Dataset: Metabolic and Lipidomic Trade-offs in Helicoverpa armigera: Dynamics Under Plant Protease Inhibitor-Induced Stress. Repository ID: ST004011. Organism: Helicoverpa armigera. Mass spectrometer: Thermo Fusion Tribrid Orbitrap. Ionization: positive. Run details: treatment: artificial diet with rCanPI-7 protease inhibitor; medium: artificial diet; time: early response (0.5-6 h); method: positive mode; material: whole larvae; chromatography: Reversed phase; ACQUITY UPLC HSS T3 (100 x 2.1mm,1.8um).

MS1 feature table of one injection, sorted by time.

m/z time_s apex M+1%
576.536 711 9.9e5 45
702.544 711 8.3e5 -
552.535 711 6.0e5 50
768.078 711 2.4e5 118
333.300 711 1.6e5 -
796.583 714 2.5e5 -
583.549 716 9.6e5 -
772.628 716 7.5e5 -
785.087 716 6.4e5 -
704.559 716 5.3e5 56
293.247 716 5.0e5 -
703.547 716 4.5e5 -
607.391 716 4.1e5 -
766.621 716 2.9e5 -
281.247 716 2.4e5 -
442.426 716 2.0e5 -
780.100 718 6.5e5 -
781.088 718 6.0e5 61
793.185 718 6.0e5 -
584.525 718 6.0e5 -
1177.882 718 5.8e5 -
592.567 718 5.0e5 -
786.669 719 9.2e5 -
563.504 719 8.1e5 48
809.085 719 6.8e5 -
610.184 719 4.6e5 -
660.578 721 7.5e5 39
796.621 721 6.6e5 45
537.488 721 3.6e5 -
197.151 721 2.8e5 -
593.514 723 1.0e6 46
263.237 723 5.1e5 -
202.078 723 4.4e5 -
496.509 723 3.1e5 -
605.551 724 3.6e5 -
620.598 724 3.4e5 47
657.486 726 6.8e5 -
580.530 726 6.3e5 -
774.645 726 4.6e5 -
756.635 726 3.4e5 -
